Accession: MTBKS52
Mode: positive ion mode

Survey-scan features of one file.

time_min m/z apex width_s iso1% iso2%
0.16 143.957 2.6e1 8 - -
0.19 145.930 3.1e1 12 - -
0.20 135.945 1.7e1 10 - -
0.25 112.956 1.2e1 14 - -
0.27 159.961 1.1e1 6 - -
0.30 142.962 1.6e1 3 - -
0.39 159.965 1.1e1 4 - -
0.41 128.950 4.0e1 12 - -
0.41 117.936 3.3e1 22 - -
0.45 130.966 4.5e1 7 - -
0.46 145.928 2.7e1 10 - -
0.47 135.947 2.1e1 9 - -
0.47 186.956 2.8e1 10 - -
0.49 113.964 4.6e1 6 - -
0.49 145.933 4.1e1 16 - -
0.52 128.953 4.5e1 14 - -
0.52 142.959 1.2e1 3 - -
0.53 117.938 3.0e1 8 - -
0.53 143.960 2.6e1 22 - -
0.53 163.941 1.1e1 5 - -
0.58 117.934 2.5e1 7 - -
0.62 114.962 1.4e1 4 - -
0.66 113.966 4.2e1 4 - -
0.66 135.945 1.8e1 8 - -
0.68 146.167 4.7e1 4 - -
0.69 203.920 1.7e1 4 - -
0.70 270.950 7.2e1 2 - -
0.70 673.829 6.8e1 3 - -
0.70 441.872 6.3e1 3 - -
0.70 416.869 6.0e1 3 - -
0.70 555.863 5.9e1 3 - -
0.70 700.793 5.7e1 3 - -
0.70 110.264 5.4e1 3 - -
0.70 446.828 3.8e1 2 - -
0.70 243.016 3.7e1 3 - -
0.70 398.836 2.4e1 3 - -
0.70 156.013 2.3e1 3 - -
0.70 297.947 2.2e1 4 - -
0.70 482.857 2.2e1 3 - -
0.70 110.309 2.0e1 2 - -
0.71 296.946 6.3e1 4 - -
0.71 300.902 6.0e1 4 - -
0.71 524.901 5.7e1 2 - -
0.71 557.862 4.6e1 3 - -
0.71 330.852 4.2e1 5 - -
0.71 702.790 4.1e1 4 - -
0.71 152.037 3.2e1 4 - -
0.71 272.948 2.9e1 4 - -
0.71 228.969 2.0e1 3 - -
0.71 729.834 1.8e1 3 - -
0.72 215.915 6.8e1 4 - -
0.72 445.835 4.3e1 4 - -
0.72 327.889 4.0e1 4 - -
0.72 263.934 3.3e1 3 - -
0.72 530.852 1.8e1 4 - -
0.73 115.990 3.5e1 4 - -
0.73 153.036 2.3e1 4 - -
0.73 588.822 1.9e1 4 - -
0.73 105.964 1.6e1 4 - -
0.74 117.946 6.1e1 4 - -
0.74 132.999 3.8e1 4 - -
0.74 116.985 3.0e1 4 - -
0.77 997.529 6.4e1 3 - -
0.78 1218.416 6.7e1 3 - -
0.78 1202.427 5.7e1 2 - -
0.78 1089.477 5.1e1 3 - -
0.78 1301.376 4.8e1 2 - -
0.78 1250.411 4.6e1 3 84 -
0.79 952.522 7.1e1 4 - -
0.79 1039.489 6.0e1 4 - -
0.79 1206.403 6.0e1 3 - -
0.79 1007.497 5.7e1 3 - -
0.79 1258.390 5.1e1 3 - -
0.79 1292.381 4.9e1 3 - -
0.79 1215.398 4.1e1 3 - -
0.79 913.572 3.3e1 2 - -
0.79 1090.459 6.4e1 3 76 -
0.79 996.519 5.0e1 2 - -
0.79 1454.310 4.9e1 2 - -
0.79 1388.336 4.8e1 3 - -
0.80 448.750 7.1e1 4 - -
0.83 340.809 3.4e1 2 - -
0.84 298.991 5.3e1 4 - -
0.85 120.066 5.6e1 3 - -
0.85 285.011 3.0e1 3 - -
0.86 221.029 2.0e1 3 - -
0.87 118.088 6.8e1 3 - -
0.87 127.039 4.6e1 3 - -
0.87 202.951 2.8e1 4 - -
0.87 114.972 1.3e1 4 - -
0.89 456.122 6.1e1 2 - -
0.89 130.970 2.0e1 4 - -
0.92 120.062 1.3e1 5 - -
0.93 161.090 5.5e1 3 - -
0.94 109.027 5.9e1 3 - -
0.94 360.157 4.2e1 4 - -
0.94 1054.821 3.8e1 3 - -
0.94 115.038 3.7e1 5 - -
0.94 189.038 3.6e1 3 - -
0.94 187.105 3.1e1 3 - -
0.94 204.088 3.0e1 3 - -
0.94 106.049 1.9e1 3 - -
0.94 149.059 1.8e1 4 - -
0.95 448.164 5.0e1 2 - -
0.95 462.167 2.8e1 4 - -
0.95 1228.369 2.2e1 3 - -
0.95 133.056 2.0e1 5 - -
0.95 559.078 2.0e1 4 - -
0.96 541.134 7.1e1 3 - -
0.96 337.085 3.7e1 4 - -
0.96 631.143 3.2e1 2 - -
0.96 219.104 2.4e1 4 - -
0.96 776.105 5.2e1 4 - -
0.96 265.017 4.3e1 8 - -
0.96 838.136 1.8e1 6 - -
0.97 275.993 5.7e1 8 - -
0.97 397.035 3.4e1 7 - -
0.98 553.058 4.5e1 4 - -
0.98 482.023 1.2e1 4 - -
0.99 531.068 4.1e1 7 - -
1.00 859.114 5.3e1 4 - -
1.00 530.059 2.3e1 4 - -
1.00 362.998 2.2e1 3 - -
1.00 368.008 1.9e1 3 - -
1.01 460.198 5.1e1 4 - -
1.01 495.012 4.4e1 4 - -
1.04 315.924 1.2e1 5 - -
1.07 286.920 1.8e1 4 - -
1.07 205.952 3.9e1 9 - -
1.07 139.035 2.3e1 9 - -
1.07 486.039 1.2e1 4 - -
1.08 143.038 1.5e1 6 - -
1.08 285.922 1.4e1 4 - -
1.09 247.043 2.8e1 9 - -
1.09 138.055 1.8e1 6 - -
1.10 185.008 3.3e1 5 - -
1.10 157.010 3.2e1 11 - -
1.11 277.028 6.9e1 7 - -
1.11 264.019 2.7e1 6 - -
1.11 334.972 2.5e1 7 - -
1.11 359.916 1.1e1 5 - -
1.12 396.039 3.3e1 9 - -
1.12 134.044 1.6e1 7 - -
1.12 333.963 1.4e1 9 - -
1.14 276.115 3.2e1 5 - -
1.16 276.120 4.4e1 7 - -
1.16 363.003 3.2e1 9 - -
1.17 113.963 2.1e1 9 - -
1.18 383.090 2.4e1 3 - -
1.19 275.996 1.8e1 3 - -
1.21 143.955 1.2e1 6 - -
1.22 143.035 1.3e1 3 - -
1.22 202.951 1.2e1 7 - -
1.23 129.019 1.3e1 8 - -
1.23 383.077 2.5e1 4 - -
1.24 128.952 2.8e1 8 - -
1.25 130.966 2.0e1 16 - -
1.25 174.077 2.0e1 4 - -
1.25 117.940 1.2e1 5 - -
1.26 152.057 4.0e1 4 - -
1.26 275.995 2.7e1 6 - -
1.26 205.953 1.4e1 3 - -
1.28 260.971 1.2e1 5 - -
1.29 158.960 3.6e1 14 - -
1.29 460.200 2.9e1 3 - -
1.29 127.038 2.2e1 9 - -
1.29 241.979 1.6e1 5 - -
1.30 115.040 2.2e1 7 - -
1.30 233.115 1.5e1 2 - -
1.30 101.021 1.4e1 5 - -
1.31 189.039 2.0e1 9 - -
1.32 124.039 2.2e1 6 - -
1.33 128.949 2.0e1 5 - -
1.34 128.953 2.6e1 6 - -
1.34 113.965 3.2e1 12 - -
1.34 222.068 2.4e1 5 - -
1.34 130.050 2.0e1 7 - -
1.35 117.937 1.1e1 3 - -
1.36 141.959 4.8e1 20 - -
1.37 143.037 3.1e1 5 - -
1.37 263.015 3.1e1 2 - -
1.38 305.975 1.1e1 5 - -
1.39 246.985 3.2e1 4 - -
1.39 145.929 1.7e1 4 - -
1.40 191.023 3.6e1 6 - -
1.40 434.968 1.6e1 4 - -
1.40 229.152 1.5e1 2 - -
1.41 113.966 2.8e1 6 - -
1.41 373.962 1.3e1 3 - -
1.41 114.971 1.2e1 6 - -
1.42 271.967 1.2e1 3 - -
1.43 269.973 2.1e1 6 - -
1.43 431.960 1.8e1 5 - -
1.43 308.083 1.6e1 4 - -
1.44 113.962 2.4e1 5 - -
1.44 143.960 1.3e1 3 - -
1.45 329.936 1.7e1 2 - -
1.47 244.982 2.5e1 5 - -
1.47 348.955 1.1e1 4 - -
1.48 450.978 6.8e1 4 - -
1.48 123.010 2.1e1 3 - -
1.48 289.983 1.5e1 7 - -
1.49 247.132 4.8e1 4 - -
1.50 175.024 6.8e1 5 - -
1.50 147.028 6.3e1 4 - -
1.50 215.018 5.6e1 3 - -
1.50 391.985 4.6e1 3 - -
1.50 201.956 3.8e1 7 - -
1.50 874.940 2.8e1 3 - -
1.50 682.923 2.6e1 2 - -
1.50 116.069 1.2e1 3 - -
1.51 409.023 4.6e1 4 - -
1.51 643.174 1.7e1 4 - -
1.51 229.156 4.9e1 6 - -
1.51 187.110 3.5e1 4 - -
1.52 246.142 1.2e1 4 - -
1.53 175.106 2.2e1 4 - -
1.53 166.073 1.2e1 3 - -
1.56 152.064 1.2e1 9 - -
1.56 141.959 4.2e1 4 - -
1.56 256.131 2.7e1 6 - -
1.56 143.959 1.6e1 3 - -
1.57 130.968 3.1e1 8 - -
1.58 186.958 1.7e1 3 - -
1.59 113.965 3.7e1 6 - -
1.60 130.050 4.2e1 6 - -
1.60 163.097 1.3e1 6 - -
1.61 170.079 2.7e1 4 - -
1.61 322.577 1.1e1 3 - -
1.62 228.971 6.7e1 4 - -
1.64 114.970 1.1e1 4 - -
1.65 117.932 1.6e1 7 - -
1.67 322.083 6.9e1 4 - -
1.67 139.001 2.1e1 4 - -
1.69 166.060 3.1e1 5 - -
1.70 182.083 2.1e1 4 - -
1.70 121.063 1.9e1 3 - -
1.71 143.959 2.0e1 15 - -
1.72 143.033 1.1e1 5 - -
1.73 322.585 3.7e1 4 - -
1.73 121.068 1.4e1 2 - -
1.76 361.001 1.2e1 3 - -
1.77 117.938 1.8e1 5 - -
1.77 139.004 1.5e1 4 - -
1.79 141.959 7.0e1 17 - -
1.79 186.952 2.1e1 5 - -
1.79 323.080 1.8e1 5 - -
1.81 514.117 2.3e1 5 - -
1.81 313.574 1.2e1 5 - -
1.83 117.936 1.4e1 4 - -
1.83 114.078 1.4e1 3 - -
1.83 310.138 1.7e1 4 - -
1.84 229.154 5.7e1 7 - -
1.87 667.069 3.6e1 3 - -
1.87 298.560 3.4e1 2 - -
1.87 486.115 1.3e1 4 - -
1.88 666.073 5.2e1 4 - -
1.88 213.976 3.7e1 3 - -
1.88 275.564 2.4e1 3 - -
1.89 217.952 4.6e1 3 - -
1.89 152.056 3.9e1 4 - -
1.89 290.977 4.7e1 4 - -
1.90 260.157 3.7e1 2 - -
1.91 241.154 3.5e1 5 - -
1.92 170.044 6.1e1 3 - -
1.93 117.934 1.4e1 9 - -
1.95 133.105 3.4e1 3 - -
1.95 462.257 1.2e1 3 - -
1.96 114.971 1.9e1 4 - -
1.99 270.116 5.0e1 3 - -
2.00 130.969 3.7e1 20 - -
2.00 241.158 3.0e1 4 - -
2.00 186.958 1.8e1 13 - -
2.04 116.071 2.7e1 3 - -
2.04 288.200 1.9e1 4 - -
2.07 130.965 3.3e1 4 - -
2.07 158.007 1.1e1 3 - -
2.08 141.959 4.8e1 14 - -
2.09 239.094 1.4e1 4 - -
2.10 141.960 5.1e1 9 - -
2.10 186.960 2.8e1 4 - -
2.13 171.027 2.1e1 3 - -
2.18 111.018 1.2e1 7 - -
2.21 568.155 3.7e1 3 - -
2.22 128.952 5.2e1 21 - -
2.22 115.963 1.2e1 3 - -
2.24 186.960 2.4e1 6 - -
2.25 143.962 1.6e1 4 - -
2.27 151.093 1.3e1 3 - -
2.27 335.128 2.7e1 4 - -
2.27 209.044 2.5e1 3 - -
2.27 158.001 1.5e1 6 - -
2.27 112.961 1.3e1 5 - -
2.30 347.194 1.7e1 5 - -
2.31 538.122 5.7e1 3 - -
2.32 186.957 2.4e1 5 - -
2.33 283.129 2.9e1 3 - -
2.38 128.954 4.5e1 9 - -
2.38 179.051 1.7e1 5 - -
2.40 179.046 1.4e1 8 - -
2.42 535.134 1.2e1 3 - -
2.43 141.960 5.1e1 17 - -
2.43 121.087 1.4e1 4 - -
2.44 117.936 1.3e1 13 - -
2.44 186.956 3.0e1 8 - -
2.45 128.952 4.7e1 17 - -
2.47 145.932 2.0e1 14 - -
2.49 158.004 1.5e1 12 - -
2.50 114.969 1.4e1 13 - -
2.50 115.965 1.2e1 4 - -
2.55 103.054 3.3e1 3 - -
2.55 107.049 2.1e1 4 - -
2.56 112.962 1.3e1 5 - -
2.59 137.060 4.4e1 3 - -
2.59 179.073 2.8e1 2 - -
2.59 111.020 1.8e1 3 - -
2.59 379.170 1.7e1 3 - -
2.60 338.106 1.5e1 4 - -
2.61 368.096 5.1e1 3 - -
2.62 186.961 3.0e1 16 - -
2.64 130.967 5.6e1 33 - -
2.64 404.150 3.4e1 3 - -
2.64 112.959 1.5e1 5 - -
2.65 137.022 1.6e1 3 - -
2.66 145.931 1.3e1 6 - -
2.70 182.972 1.2e1 6 - -
2.72 158.005 1.7e1 6 - -
2.77 113.965 6.7e1 44 - -
2.77 246.142 2.2e1 3 - -
2.77 143.961 1.3e1 3 - -
2.77 111.021 2.3e1 7 - -
2.77 171.025 1.3e1 5 - -
2.77 158.076 1.2e1 4 - -
2.81 141.960 4.6e1 11 - -
2.81 114.972 1.3e1 9 - -
2.82 113.961 4.6e1 3 - -
2.84 113.965 5.6e1 4 - -
2.84 114.967 1.4e1 4 - -
2.85 132.103 2.0e1 4 - -
2.86 203.137 6.3e1 3 - -
2.86 158.002 1.1e1 5 - -
2.90 231.167 3.0e1 3 - -
2.92 113.964 5.7e1 8 - -
2.93 112.961 1.2e1 5 - -
2.93 135.103 2.7e1 4 - -
2.93 328.185 2.3e1 4 - -
3.00 115.967 1.6e1 5 - -
3.02 141.957 3.7e1 5 - -
3.02 145.928 1.5e1 5 - -
3.04 114.970 1.2e1 5 - -
3.04 136.065 1.1e1 2 - -
3.05 113.963 5.6e1 12 - -
3.08 198.004 1.9e1 3 - -
3.08 100.509 1.6e1 3 - -
3.09 235.146 5.6e1 4 - -
3.09 231.171 4.3e1 4 - -
3.11 229.154 5.8e1 8 - -
3.13 157.083 2.8e1 2 - -
3.14 332.181 1.6e1 4 - -
3.15 130.967 5.6e1 21 - -
3.15 145.928 1.4e1 3 - -
3.15 102.018 1.2e1 4 - -
3.17 115.963 1.1e1 7 - -
3.20 146.064 3.3e1 3 - -
3.20 111.977 1.7e1 5 - -
3.24 166.081 1.3e1 7 - -
3.28 186.960 2.8e1 4 - -
3.28 100.507 1.6e1 5 - -
3.30 359.231 4.4e1 2 - -
3.30 420.140 3.0e1 4 - -
3.31 113.963 5.2e1 3 - -
3.32 186.956 4.7e1 21 - -
3.33 171.067 1.6e1 3 - -
3.36 227.166 1.5e1 2 - -
3.37 115.965 1.5e1 12 - -
3.37 111.982 1.3e1 6 - -
3.38 154.992 1.1e1 2 - -
3.39 112.015 1.2e1 4 - -
3.40 169.975 1.2e1 2 - -
3.41 117.934 1.1e1 5 - -
3.42 141.959 4.7e1 9 - -
3.43 130.968 6.4e1 22 - -
3.43 114.971 1.6e1 6 - -
3.44 100.507 1.1e1 6 - -
3.50 128.952 5.9e1 52 - -
3.50 112.013 1.2e1 3 - -
3.51 110.018 1.1e1 10 - -
3.53 111.018 2.8e1 42 - -
3.54 594.797 2.0e1 4 - -
3.55 347.137 5.4e1 3 - -
3.55 363.101 1.4e1 2 - -
3.55 114.974 1.3e1 4 - -
3.57 112.017 1.4e1 5 - -
3.58 112.960 1.5e1 4 - -
3.59 145.933 1.6e1 7 - -
3.60 579.120 2.1e1 4 - -
3.60 693.088 1.1e1 3 - -
3.64 130.160 2.2e1 3 - -
3.64 177.053 6.3e1 5 - -
3.64 115.969 1.4e1 6 - -
